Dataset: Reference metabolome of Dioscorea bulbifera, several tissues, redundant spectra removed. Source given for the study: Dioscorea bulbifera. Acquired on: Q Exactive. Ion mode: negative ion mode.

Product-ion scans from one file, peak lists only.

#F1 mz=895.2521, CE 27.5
mz,intensity
332.1437,5
331.1396,71
316.0526,4
315.0511,36
300.0273,32
271.0247,11
255.0296,5
199.0969,61
156.1101,4
155.1068,100
137.0963,8

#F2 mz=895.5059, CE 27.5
mz,intensity
545.2938,4
310.2109,6
309.2069,100
308.1945,7
307.1915,85
291.1964,38
290.1848,11
289.1808,93
263.2021,7
253.0926,31
245.1914,15
237.1128,4
235.0820,5
225.1127,4
211.1333,14
209.1179,23
197.1176,62
191.1432,8
185.1180,8
169.1227,6
163.1121,7
161.0446,4
137.0964,4
125.0959,6
113.0233,7
111.0804,12
101.0232,8
89.0232,6
85.0282,5
71.0124,9

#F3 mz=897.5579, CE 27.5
mz,intensity
601.4474,6
577.3238,5
342.2360,7
341.2330,100
323.2219,4
278.2206,8
277.2171,97
253.0926,20
243.1591,7
235.0817,8
225.1490,16
193.1230,9
171.1018,15
101.0230,4
97.0645,6
89.0232,4
71.0126,7

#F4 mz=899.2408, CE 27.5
mz,intensity
337.0927,34
289.0717,10
191.0555,16
173.0447,100
163.0392,14
137.0236,5
125.0234,4
119.0492,15
111.0441,4
93.0334,22

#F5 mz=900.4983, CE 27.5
mz,intensity
738.4539,18
627.2731,10
467.7340,10
413.3846,8
397.1353,16
394.9870,8
386.1835,8
293.2114,12
278.2210,39
277.2175,100
253.0922,15
251.1266,7
241.1443,29
225.1125,18
212.1360,21
211.1337,55
197.1172,11
175.0237,14
171.1014,20
125.0235,13
116.9272,13
115.0028,13
113.0234,10
101.0231,14
96.9589,13
95.9510,8
89.0228,12
87.0075,11
80.9640,10
79.9560,9
78.9577,8
75.0076,10
71.0125,30
63.9911,12
62.9913,15
62.9840,14

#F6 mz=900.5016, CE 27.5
mz,intensity
822.4333,12
783.4424,11
782.4406,58
781.4448,7
780.4286,10
760.4382,6
738.4504,10
397.1376,6
285.1335,7
278.2204,63
277.2173,100
253.0929,12
242.1476,9
241.1448,17
235.0821,6
225.1129,6
212.1368,16
211.1332,45
198.1214,7
197.1177,18
176.0275,11
175.0242,72
171.1014,29
115.0025,46
113.0236,10
101.0234,9
96.9591,10
89.0232,8
87.0076,30
85.0282,9
83.0126,5
75.0074,42
72.9919,12
71.0126,27
63.9913,6
62.9841,8

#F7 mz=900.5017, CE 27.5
mz,intensity
822.4409,5
783.4406,6
782.4406,35
781.4382,5
780.4194,4
397.1331,7
285.1343,8
278.2205,27
277.2173,52
253.0924,7
242.1476,5
241.1444,9
212.1373,6
211.1332,23
197.1173,11
176.0267,15
175.0239,100
172.1050,8
171.1018,24
127.0392,5
123.0444,5
116.0059,7
115.0026,66
113.0234,9
101.0232,9
97.0283,6
96.9587,5
89.0231,5
87.0075,43
85.0282,12
81.0332,5
80.9638,4
75.0074,30
72.9918,9
71.0125,31
62.9841,5

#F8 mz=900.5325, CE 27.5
mz,intensity
784.7332,35
342.2375,59
278.2193,43
277.2171,100
167.9855,31
80.9638,49
71.0125,49
62.9912,29
62.9840,39

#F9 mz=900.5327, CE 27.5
mz,intensity
277.2164,100
229.9446,79
204.2425,64
194.7912,65
193.1936,65
96.9587,91
70.8864,59

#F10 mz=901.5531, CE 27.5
mz,intensity
665.4646,5
577.3254,5
415.1445,5
397.1352,14
342.2367,9
341.2330,100
309.2071,19
293.2121,12
291.1967,8
253.0925,16
243.1595,6
227.1281,5
225.1493,14
211.1335,22
209.1174,7
197.1176,6
193.1227,9
171.1018,16
125.0234,4
101.0231,7
97.0647,6
89.0232,7
71.0126,10

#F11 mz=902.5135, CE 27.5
mz,intensity
867.4769,34
763.8021,9
750.7753,10
432.8936,9
415.1460,28
398.1359,27
397.1344,81
379.1247,16
293.2114,11
278.2203,30
277.2176,89
243.1240,11
235.0823,17
226.1170,20
225.1134,41
213.0507,8
209.1176,100
207.1009,11
202.1175,8
201.1127,90
172.1048,24
171.1017,81
163.1118,15
161.0432,9
125.0233,25
119.0338,15
113.0230,30
101.0234,47
97.0280,11
89.0233,45
87.0079,10
85.0284,19
71.0126,56
70.0196,26
62.9913,10
62.9841,19

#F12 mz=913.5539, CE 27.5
mz,intensity
617.4401,9
577.3235,9
397.1351,12
342.2363,10
341.2330,100
309.2060,5
294.2146,6
293.2126,82
277.2170,26
275.2003,4
255.2329,20
253.0931,37
243.1600,9
237.1485,5
235.0818,5
225.1485,17
195.1381,8
193.1231,11
171.1018,11
125.0235,10
113.0235,4
101.0233,8
97.0647,6
89.0230,11
75.0075,86
72.9921,5
71.0126,10

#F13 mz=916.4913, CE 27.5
mz,intensity
686.1874,26
423.2259,26
408.4826,28
397.1328,49
306.3311,31
290.0740,30
289.0717,40
211.0686,25
177.0329,30
177.0178,38
165.0179,50
163.8548,25
151.0403,27
125.0235,100
121.0279,28
101.0234,41
96.9588,68
82.9155,28
80.9638,33
71.0124,59

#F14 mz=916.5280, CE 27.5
mz,intensity
795.9039,22
700.2377,24
397.1349,29
341.2336,42
277.2179,100
171.1016,24
169.1225,30
123.0437,23
96.9589,24
87.0079,27
80.9639,54
79.9558,27
78.9175,25
75.0076,31
71.0125,46

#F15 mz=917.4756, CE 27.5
mz,intensity
415.1458,15
397.1351,43
310.2110,5
309.2071,72
293.2124,12
291.1967,18
235.0822,5
227.1284,14
225.1128,4
211.1332,7
210.1212,5
209.1178,100
197.1176,30
179.0555,5
171.1018,8
165.1276,4
163.1121,6
125.0233,7
119.0337,4
113.0233,9
111.0805,6
101.0233,15
96.9591,4
89.0232,15
87.0074,4
85.0281,4
83.0490,7
71.0126,20

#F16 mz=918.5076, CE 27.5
mz,intensity
843.2070,16
726.9778,17
495.1400,18
397.1328,34
294.2159,39
293.2129,47
289.0709,21
225.1124,24
209.1166,29
201.1116,19
172.1042,16
171.1020,48
165.0179,16
125.0234,26
116.9276,26
113.0239,16
101.0230,20
89.0232,18
85.0286,16
80.9636,19
79.9556,14
72.0160,18
71.0125,100

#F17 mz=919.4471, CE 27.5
mz,intensity
919.4471,100
884.4716,16
883.4696,63
737.4147,10
415.1466,4
397.1346,7
327.2186,13
309.2076,3
211.1334,12
171.1020,4
143.0338,3
125.0231,5
119.0338,4
113.0232,6
101.0233,14
89.0233,11
85.0284,8
83.0126,3
73.0283,4
71.0126,15

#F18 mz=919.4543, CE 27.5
mz,intensity
876.4673,21
875.4648,100
713.4127,7
671.4056,10
463.3444,5
179.1069,19
164.0833,10
163.0754,13
150.0677,40
125.0234,9
101.0231,5
85.0282,7
71.0125,7

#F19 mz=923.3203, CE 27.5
mz,intensity
879.3261,14
848.3076,31
847.3045,100
631.2769,26
625.2311,15
613.2686,14
599.2518,42
581.2397,31
563.2305,23
555.2615,15
537.2508,37
367.0930,15
323.1037,57
298.1278,11
297.1244,80
295.1088,22
282.1009,16
281.0942,12
275.1405,9
267.0782,12
253.1341,10
219.1133,10
189.0662,14
163.0602,23
146.0600,9
127.0391,11
125.0234,26
122.0600,18
119.0339,10
103.0390,14
101.0233,21
89.0234,18
87.0076,11
85.0282,30
73.0281,13
71.0125,34

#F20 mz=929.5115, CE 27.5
mz,intensity
609.2760,8
591.2647,7
415.1461,7
397.1350,35
379.1246,9
278.2210,4
277.2172,45
235.0813,5
212.1368,6
211.1334,100
183.1383,6
125.0235,4
113.0234,6
101.0232,10
89.0232,11
71.0125,15

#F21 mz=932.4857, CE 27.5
mz,intensity
838.0742,16
541.5629,16
409.2273,17
398.1399,28
323.1527,18
278.2199,26
277.2168,38
255.2300,18
235.9715,16
222.7643,17
212.1369,58
211.1336,100
168.1611,14
161.8563,14
71.0124,21

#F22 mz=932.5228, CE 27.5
mz,intensity
786.0901,23
758.2430,22
551.3269,20
341.2314,25
336.3732,20
293.2139,21
289.0729,45
177.8361,20
151.0392,21
137.0230,21
125.0233,66
96.9589,100
94.0906,23
88.9869,40
72.9919,42
71.0122,21

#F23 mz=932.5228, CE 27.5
mz,intensity
465.6529,27
289.0707,51
177.0183,23
154.9851,22
137.0232,26
125.0232,100
121.0284,31
96.9589,23
88.9867,54

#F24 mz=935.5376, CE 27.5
mz,intensity
294.1790,5
293.1759,64
237.1090,6
236.1049,86
222.1574,6
221.1540,100
220.1463,42
192.1148,7
71.0125,8

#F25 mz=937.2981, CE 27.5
mz,intensity
464.0912,11
463.0881,100
301.0346,32
300.0273,66
271.0247,36
255.0297,15
243.0296,5
151.0027,6

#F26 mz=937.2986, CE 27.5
mz,intensity
464.0918,12
463.0884,100
301.0348,31
300.0275,65
271.0250,32
255.0298,16
243.0300,6
151.0029,7

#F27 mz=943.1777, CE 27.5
mz,intensity
480.0863,11
479.0830,100
464.0904,4
463.0885,39
317.0294,24
316.0224,45
301.0351,14
300.0273,26
299.0198,14
287.0197,11
271.0248,29
270.0167,5
255.0296,7
243.0295,5
178.9976,6
165.9897,5
151.0027,7
139.0027,5

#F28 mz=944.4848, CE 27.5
mz,intensity
780.4697,34
398.1381,46
397.1349,37
321.0494,28
294.1078,30
278.2194,73
277.2167,69
237.9942,34
225.1409,30
224.1370,38
223.1331,100
101.0228,33
75.0076,40

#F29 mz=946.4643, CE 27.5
mz,intensity
887.4727,9
886.4783,100
885.4757,54
884.4756,9
740.4158,14
739.4132,16
341.2332,6
289.0709,18
287.0569,5
211.1333,13
209.1179,7
177.0183,8
167.0337,6
165.0182,10
164.0107,7
163.0606,6
161.0232,6
143.0339,8
137.0237,18
131.0336,6
125.0233,39
123.0440,9
119.0334,10
113.0231,12
109.0282,13
102.0263,6
101.0234,33
97.0284,6
95.0125,6
93.0336,5
89.0232,26
87.0076,10
85.0283,23
83.0125,11
73.0280,7
71.0125,43

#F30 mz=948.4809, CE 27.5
mz,intensity
588.9869,64
314.1073,64
277.2163,100
225.0091,65
211.1337,75
127.8449,60
96.9587,86
88.9872,70
83.9082,57

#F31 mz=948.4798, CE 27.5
mz,intensity
844.6668,17
687.5180,19
446.4240,18
415.1442,23
398.1376,37
397.1343,100
294.2149,22
293.2129,62
277.2168,31
255.2330,60
227.1296,17
221.0416,15
213.8792,16
210.1213,18
209.1183,56
125.0229,41
119.0344,19
116.9275,19
101.0231,40
89.0232,44
88.9866,19
73.0282,19
71.0126,58

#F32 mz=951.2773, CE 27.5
mz,intensity
463.0884,11
444.1957,10
443.1920,100
401.1816,18
301.0349,5
300.0272,12
271.0246,6
221.1175,5
113.0232,5
101.0233,12
85.0282,5
73.0282,9
71.0125,13

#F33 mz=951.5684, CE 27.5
mz,intensity
415.1455,12
397.1349,31
294.2154,8
293.2122,100
277.2172,38
275.2014,7
235.0818,5
223.1337,5
195.1384,6
179.0554,4
125.0234,5
113.0233,5
101.0232,10
89.0232,12
71.0126,14

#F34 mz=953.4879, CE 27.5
mz,intensity
953.4827,44
867.4743,5
740.5405,4
704.3368,4
675.3507,6
657.3573,7
607.2589,10
589.2477,9
481.5345,4
463.1037,4
415.1458,12
398.1355,4
397.1352,50
380.1240,4
379.1240,18
278.2216,8
277.2169,56
235.0822,5
227.1278,19
210.1213,7
209.1177,100
173.0450,4
125.0229,7
116.9274,73
114.9326,12
113.0235,8
101.0230,13
99.0074,6
96.9587,6
89.0231,15
87.0078,4
85.0283,5
83.0491,4
73.0283,4
71.0124,11

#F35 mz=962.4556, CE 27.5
mz,intensity
903.4792,10
902.4736,100
901.4700,39
900.4646,8
756.4180,12
755.4128,12
754.4106,6
143.0340,6
125.0234,9
119.0339,7
113.0232,11
103.0386,5
101.0232,25
97.0283,4
89.0232,20
87.0076,9
85.0282,18
83.0125,4
73.0282,9
72.9915,6
72.0159,4
71.0125,32

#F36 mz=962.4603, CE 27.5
mz,intensity
903.4792,10
902.4744,100
901.4709,29
900.4667,7
756.4155,12
755.4153,7
754.4100,6
143.0338,5
125.0232,5
119.0338,6
113.0234,10
101.0233,21
89.0232,16
87.0078,4
85.0283,12
73.0283,7
72.9919,5
72.0159,5
71.0126,27

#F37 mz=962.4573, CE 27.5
mz,intensity
903.4804,10
902.4734,100
901.4700,35
900.4694,9
756.4155,15
755.4136,11
754.4075,6
163.0604,6
143.0342,8
131.0339,4
125.0235,5
119.0339,8
113.0233,13
103.0385,5
102.0266,5
101.0232,28
89.0232,23
87.0077,7
85.0283,20
83.0127,4
73.0282,9
72.9919,5
72.0158,4
71.0125,34

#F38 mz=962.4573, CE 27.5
mz,intensity
903.4793,8
902.4737,100
901.4689,32
900.4667,7
756.4143,11
755.4109,6
744.3827,4
289.0717,9
165.0184,5
163.0604,5
137.0230,7
131.0707,8
127.0752,5
125.0235,10
119.0338,7
113.0235,10
101.0231,21
97.0282,4
89.0232,16
87.0438,5
85.0282,13
83.0489,6
83.0125,6
73.0281,7
72.9915,4
71.0126,21

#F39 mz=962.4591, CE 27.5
mz,intensity
903.4764,10
902.4737,100
901.4714,33
900.4675,9
756.4164,13
755.4128,12
754.4055,5
289.0714,5
163.0605,5
143.0340,6
131.0337,4
125.0232,6
119.0341,10
113.0232,12
103.0389,5
102.0266,5
101.0232,24
90.0266,4
89.0231,24
87.0074,6
85.0283,15
83.0127,7
73.0282,9
72.9918,5
72.0158,5
71.0126,34

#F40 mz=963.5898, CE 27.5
mz,intensity
707.3495,6
653.3771,6
415.1458,17
397.1351,53
328.2213,8
327.2176,100
309.2071,7
255.2328,34
229.1444,8
211.1334,10
171.1018,21
125.0234,5
113.0234,6
101.0232,12
89.0232,15
85.0283,10
71.0126,18
